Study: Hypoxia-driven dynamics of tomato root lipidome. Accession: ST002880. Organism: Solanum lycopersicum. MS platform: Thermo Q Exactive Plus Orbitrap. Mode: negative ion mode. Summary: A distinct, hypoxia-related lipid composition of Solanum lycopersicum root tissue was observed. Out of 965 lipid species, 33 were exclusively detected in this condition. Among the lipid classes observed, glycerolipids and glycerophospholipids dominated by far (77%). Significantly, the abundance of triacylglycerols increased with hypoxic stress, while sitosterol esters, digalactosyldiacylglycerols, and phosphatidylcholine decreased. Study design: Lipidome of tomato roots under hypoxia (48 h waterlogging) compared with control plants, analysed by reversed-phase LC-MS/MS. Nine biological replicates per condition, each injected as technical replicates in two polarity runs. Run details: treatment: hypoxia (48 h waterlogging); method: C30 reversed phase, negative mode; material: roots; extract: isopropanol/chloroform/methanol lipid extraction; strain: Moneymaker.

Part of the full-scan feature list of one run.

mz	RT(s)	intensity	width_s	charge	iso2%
712.5197	1030	1.5e5	10	1	-
204.8820	1030	7.2e4	72	-	-
159.0406	1030	6.5e4	13	-	-
840.5755	1030	5.8e4	13	1	-
112.9460	1032	1.8e5	19	-	-
832.6079	1033	5.7e5	11	1	14
856.6076	1033	4.7e5	13	1	16
756.5553	1033	2.4e5	11	1	12
112.9976	1033	8.1e4	8	-	-
594.5105	1033	8.0e4	13	1	-
112.9804	1035	2.0e5	39	-	-
127.0388	1035	1.1e5	27	-	-
794.5710	1035	1.0e5	11	1	-
112.9444	1036	1.8e5	10	-	-
801.5745	1036	1.4e5	10	1	-
116.0340	1036	1.1e5	251	-	-
112.9896	1036	9.3e4	62	-	-
158.8921	1038	7.3e4	8	-	-
116.9238	1038	6.9e4	40	-	-
113.0232	1040	3.1e5	10	-	-
101.9227	1040	1.0e5	82	-	-
115.9595	1040	9.0e4	13	-	-
159.0389	1040	8.1e4	37	-	-
116.9680	1040	5.1e4	40	-	-
206.8827	1041	1.1e5	70	-	-
158.9812	1041	9.1e4	21	-	-
335.8562	1041	7.3e4	40	-	-
116.9314	1041	5.4e4	10	-	-
144.9282	1041	5.4e4	10	-	-
115.9150	1043	8.4e4	32	-	-
144.9587	1043	6.4e4	62	-	-
203.8831	1043	5.4e4	70	-	-
112.9454	1044	1.9e5	10	-	-
336.8559	1044	1.5e5	39	-	-
115.8791	1044	8.4e4	10	-	-
158.9101	1044	7.5e4	10	-	-
209.8494	1044	5.9e4	35	-	-
535.4160	1044	5.7e4	8	-	-
100.9245	1046	3.6e5	64	1	-
256.9064	1046	1.0e5	31	-	-
190.9205	1046	8.0e4	63	-	-
338.8577	1046	7.0e4	39	-	-
206.8503	1046	5.5e4	11	-	-
134.8934	1048	5.5e5	39	-	-
200.8582	1048	4.2e5	39	-	-
827.5902	1048	2.9e5	10	1	12
763.5498	1048	1.5e5	13	1	-
158.9679	1048	1.1e5	66	-	-
115.9152	1048	1.0e5	40	-	-
854.6285	1048	7.5e4	11	1	-
135.8936	1048	7.4e4	37	-	-
274.8960	1048	6.4e4	27	-	-
127.0388	1049	1.1e5	72	-	-
159.0406	1049	7.1e4	37	-	-
210.8482	1049	5.3e4	32	-	-
112.9804	1051	2.0e5	34	-	-
145.9301	1053	3.6e5	263	-	-
115.9157	1053	9.2e4	39	-	-
146.9302	1053	5.3e4	40	-	-
114.9327	1054	4.7e5	48	-	-
333.8560	1054	1.3e5	31	-	-
102.9306	1054	1.2e5	61	-	-
115.8797	1054	8.1e4	13	-	-
226.9781	1056	5.5e5	59	1	-
199.8504	1056	2.0e5	56	-	-
160.9174	1056	1.9e5	61	-	-
303.8986	1056	1.8e5	42	1	-
118.9352	1056	1.4e5	63	-	-
332.8267	1056	9.3e4	76	-	-
201.8584	1056	9.0e4	40	-	-
160.9345	1056	8.4e4	31	-	-
322.7978	1056	5.7e4	37	-	-
142.9279	1057	4.7e5	67	-	-
259.9007	1057	1.8e5	37	-	-
136.8904	1057	1.5e5	39	-	-
210.9160	1057	1.2e5	60	-	-
144.9282	1057	6.1e4	18	-	-
116.9315	1057	6.0e4	18	-	-
116.8857	1057	5.2e4	54	-	-
189.9204	1059	5.4e5	265	-	-
117.9178	1059	4.3e5	54	-	-
130.9278	1059	2.6e5	59	-	-
112.9804	1059	1.8e5	37	-	-
146.9266	1059	1.1e5	64	-	-
334.8548	1059	9.9e4	42	-	-
798.5655	1059	9.7e4	8	1	-
214.9088	1059	6.0e4	58	-	-
417.8760	1059	5.4e4	29	-	-
756.5551	1061	5.0e5	13	1	15
471.3844	1061	4.4e5	10	1	-
794.5712	1061	5.5e4	8	-	-
111.0074	1061	5.2e4	52	-	-
158.8921	1062	9.4e4	24	-	-
332.8553	1062	6.0e4	39	-	-
116.8866	1062	5.2e4	39	-	-
806.5923	1064	1.0e5	13	-	-
158.9685	1064	9.5e4	65	-	-
966.6443	1064	6.6e4	10	-	-
144.9163	1064	6.0e4	39	-	-
144.8657	1064	5.8e4	39	-	-
